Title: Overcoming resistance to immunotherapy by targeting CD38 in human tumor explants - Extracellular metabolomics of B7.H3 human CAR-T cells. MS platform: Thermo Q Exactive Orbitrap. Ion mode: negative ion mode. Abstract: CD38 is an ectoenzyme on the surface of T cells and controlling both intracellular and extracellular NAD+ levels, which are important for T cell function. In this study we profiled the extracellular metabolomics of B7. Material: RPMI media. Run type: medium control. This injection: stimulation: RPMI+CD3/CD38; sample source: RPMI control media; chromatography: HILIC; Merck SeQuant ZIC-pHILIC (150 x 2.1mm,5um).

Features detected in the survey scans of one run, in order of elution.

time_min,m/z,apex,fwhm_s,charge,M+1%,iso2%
10.88,142.014,5.2e5,15,-,-,-
10.88,333.059,4.8e5,13,-,-,-
10.88,217.029,4.6e5,10,-,-,-
10.88,136.962,4.5e5,22,-,-,-
10.88,230.991,3.4e5,8,-,-,-
10.88,221.012,3.1e5,12,-,-,-
10.88,378.886,2.9e5,15,-,-,-
10.88,206.067,2.8e5,8,-,-,-
10.88,225.061,2.8e5,14,-,-,-
10.90,135.030,2.7e6,16,-,-,-
10.90,333.027,1.9e6,8,-,-,-
10.90,275.021,1.6e6,6,-,-,-
10.90,376.020,1.2e6,8,-,-,-
10.90,274.980,1.2e6,13,-,-,-
10.90,318.015,1.1e6,7,-,-,-
10.90,394.031,1.0e6,9,-,-,-
10.90,113.035,6.7e5,43,-,-,-
10.90,193.035,6.5e5,20,-,-,-
10.90,337.088,6.1e5,23,-,-,-
10.90,305.032,4.7e5,8,-,-,-
10.90,332.030,4.3e5,7,-,-,-
10.90,312.977,4.2e5,15,-,-,-
10.90,189.004,4.1e5,10,-,-,-
10.90,181.071,3.8e5,42,-,-,-
10.90,348.025,3.8e5,10,-,-,-
10.90,274.025,3.5e5,5,-,-,-
10.90,350.041,3.4e5,8,-,-,-
10.90,305.051,3.4e5,25,-,-,-
10.90,393.963,3.3e5,7,-,-,-
10.90,321.026,3.2e5,12,-,-,-
10.90,630.819,2.9e5,9,-,-,-
10.90,160.025,2.8e5,9,-,-,-
10.91,145.062,2.6e6,24,-,-,-
10.91,349.022,1.6e6,9,1,11,-
10.91,351.037,1.5e6,8,-,-,-
10.91,279.072,1.5e6,13,1,11,-
10.91,443.034,1.3e6,10,1,16,-
10.91,200.986,1.2e6,10,-,-,-
10.91,162.049,1.1e6,22,-,-,-
10.91,131.046,1.0e6,27,-,-,-
10.91,281.970,1.0e6,8,-,-,-
10.91,215.032,9.8e5,13,-,-,-
10.91,362.005,8.6e5,7,-,-,-
10.91,299.014,8.6e5,10,-,-,-
10.91,291.083,8.5e5,13,-,-,-
10.91,380.943,7.0e5,7,-,-,-
10.91,205.052,6.9e5,12,-,-,-
10.91,323.061,6.5e5,17,-,-,-
10.91,238.976,6.1e5,8,-,-,-
10.91,534.803,5.3e5,21,-,-,-
10.91,532.840,4.5e5,14,-,-,-
10.91,434.864,3.7e5,10,-,-,-
10.91,441.069,3.5e5,8,-,-,-
10.91,135.945,3.2e5,15,-,-,-
10.91,247.026,2.9e5,6,-,-,-
10.91,509.058,2.8e5,10,-,-,-
10.93,125.024,2.8e6,46,-,-,-
10.93,273.072,2.6e6,10,1,10,-
10.93,461.044,1.5e6,9,-,-,-
10.93,141.019,1.4e6,13,-,-,-
10.93,243.062,1.3e6,10,-,-,-
10.93,429.024,9.8e5,7,-,-,-
10.93,321.063,8.9e5,8,-,-,-
10.93,159.030,8.8e5,31,-,-,-
10.93,285.018,8.1e5,13,-,-,-
10.93,531.054,4.9e5,6,-,-,-
10.93,201.038,3.9e5,12,-,-,-
10.93,523.069,3.3e5,8,-,-,-
10.93,359.119,3.3e5,6,-,-,-
10.93,298.926,2.8e5,13,-,-,-
10.93,396.903,2.7e5,13,-,-,-
10.95,283.029,4.0e5,15,-,-,-
10.95,196.894,4.0e5,10,-,-,-
10.95,293.068,3.8e5,7,-,-,-
10.95,259.045,2.9e5,17,-,-,-
10.95,239.077,2.8e5,12,-,-,-
10.95,511.110,2.8e5,7,-,-,-
10.97,364.057,2.0e6,9,-,-,-
10.97,379.068,8.5e5,9,-,-,-
10.97,397.079,5.6e5,9,-,-,-
10.97,187.024,3.7e5,13,-,-,-
10.97,241.035,2.9e5,10,-,-,-
10.99,170.993,9.5e5,13,-,-,-
10.99,469.203,7.6e5,14,1,23,-
10.99,293.051,4.3e5,15,-,-,-
10.99,360.944,4.3e5,9,-,-,-
10.99,230.996,3.5e5,10,-,-,-
10.99,243.014,3.2e5,15,-,-,-
10.99,124.988,3.1e5,14,-,-,-
11.01,261.007,1.9e6,10,1,9,-
11.01,185.009,1.2e6,10,-,-,-
11.01,629.089,1.2e6,13,1,21,-
11.01,140.983,9.2e5,9,-,-,-
11.01,142.998,8.2e5,12,-,-,-
11.01,461.058,4.6e5,12,-,-,-
11.01,321.046,3.3e5,21,-,-,-
11.01,407.083,2.8e5,17,-,-,-
11.03,531.110,2.2e6,12,1,15,6
11.03,316.937,6.6e5,12,-,-,-
11.03,257.030,6.1e5,10,-,-,-
11.03,218.030,5.9e5,14,-,-,-
11.03,305.062,4.4e5,9,-,-,-
11.03,651.071,4.4e5,9,-,-,-
11.03,186.004,3.9e5,9,-,-,-
11.03,330.953,3.4e5,6,-,-,-
11.03,198.004,3.2e5,12,-,-,-
11.03,749.050,3.1e5,8,-,-,-
11.03,335.073,2.7e5,14,-,-,-
11.05,395.063,1.5e6,10,1,14,-
11.05,319.030,1.4e6,9,1,15,-
11.05,136.033,1.4e6,3,-,-,-
11.05,245.030,1.3e6,10,1,12,-
11.05,201.004,5.1e5,17,-,-,-
11.05,307.030,4.0e5,12,-,-,-
11.05,380.063,3.8e5,10,-,-,-
11.05,553.093,3.8e5,8,-,-,-
11.05,261.025,2.8e5,22,-,-,-
11.07,149.009,8.1e5,9,-,-,-
11.07,146.993,7.2e5,8,-,-,-
11.07,247.045,5.7e5,9,-,-,-
11.07,371.134,5.0e5,13,-,-,-
11.07,769.302,4.4e5,7,-,-,-
11.07,394.067,3.9e5,10,-,-,-
11.07,476.072,3.7e5,10,-,-,-
11.07,867.279,3.2e5,8,-,-,-
11.09,131.082,2.6e6,13,1,5,-
11.09,130.087,2.1e6,125,-,-,-
11.09,477.069,1.7e6,8,1,18,-
11.09,217.035,9.2e5,10,-,-,-
11.09,267.107,8.3e5,12,-,-,-
11.09,671.322,7.5e5,8,1,34,-
11.09,455.116,6.2e5,12,-,-,-
11.09,424.041,4.7e5,5,-,-,-
11.09,439.130,4.5e5,13,-,-,-
11.09,156.078,3.1e5,12,-,-,-
11.09,215.114,2.8e5,16,-,-,-
11.09,275.135,2.7e5,13,-,-,-
11.11,425.038,1.8e6,8,1,19,-
11.11,406.031,7.1e5,13,-,-,-
11.11,249.061,3.1e5,13,-,-,-
11.13,392.015,2.0e6,16,-,-,-
11.13,469.063,8.8e5,13,1,21,-
11.15,272.040,2.7e6,16,1,14,-
11.15,381.048,5.0e5,9,-,-,-
11.15,217.119,4.0e5,15,-,-,-
11.15,304.991,3.9e5,10,-,-,-
11.16,543.178,2.2e6,9,1,21,-
11.16,124.040,1.7e6,205,1,9,-
11.16,641.157,1.1e6,9,1,24,-
11.16,161.026,4.9e5,15,-,-,-
11.16,134.987,3.7e5,12,-,-,-
11.16,565.161,3.6e5,10,-,-,-
11.16,405.128,2.8e5,12,-,-,-
11.18,228.996,1.4e6,24,-,-,-
11.18,278.056,3.5e5,14,-,-,-
11.18,123.902,3.1e5,60,-,-,-
11.20,456.992,1.4e6,13,1,19,-
11.20,328.937,1.2e6,23,-,-,-
11.20,145.098,1.1e6,15,-,-,-
11.20,88.988,1.0e6,8,-,-,-
11.20,663.139,3.4e5,12,-,-,-
11.22,415.036,3.0e6,16,1,14,-
11.22,379.032,2.3e6,16,1,14,-
11.22,307.047,1.5e6,13,-,-,-
11.22,350.041,7.5e5,16,-,-,-
11.22,108.045,6.1e5,27,-,-,-
11.22,378.036,6.0e5,16,-,-,-
11.22,105.757,4.6e5,13,-,-,-
11.22,306.051,4.0e5,14,-,-,-
11.24,135.034,1.4e6,25,-,-,-
11.24,437.018,1.4e6,12,1,15,-
11.24,279.052,1.2e6,16,-,-,-
11.24,135.012,3.4e5,13,-,-,-
11.24,207.022,2.9e5,14,-,-,-
11.26,135.047,3.1e5,16,-,-,-
11.26,173.129,3.0e5,14,-,-,-
11.28,351.037,2.8e6,17,1,14,5
11.28,310.988,2.0e6,27,-,-,-
11.28,338.072,1.2e6,13,1,18,-
11.28,326.973,9.1e5,17,-,-,-
11.28,99.009,7.4e5,33,-,-,-
11.28,459.000,4.7e5,14,-,-,-
11.28,152.986,4.3e5,15,-,-,-
11.28,72.993,3.0e5,21,-,-,-
11.28,417.064,2.9e5,13,-,-,-
11.30,157.011,1.2e6,17,-,-,-
11.30,96.977,8.2e5,71,-,-,-
11.30,390.954,8.2e5,23,-,-,-
11.30,309.992,5.7e5,23,-,-,-
11.30,131.046,5.0e5,21,-,-,-
11.30,363.067,4.7e5,10,-,-,-
11.30,221.030,3.6e5,34,-,-,-
11.30,207.004,2.8e5,13,-,-,-
11.32,135.025,1.5e6,17,-,-,-
11.32,392.028,8.7e5,9,-,-,-
11.32,362.084,8.4e5,30,-,-,-
11.32,176.020,6.0e5,10,-,-,-
11.32,135.072,3.2e5,16,-,-,-
11.34,178.051,1.5e6,13,-,-,-
11.34,273.025,9.7e5,15,1,10,-
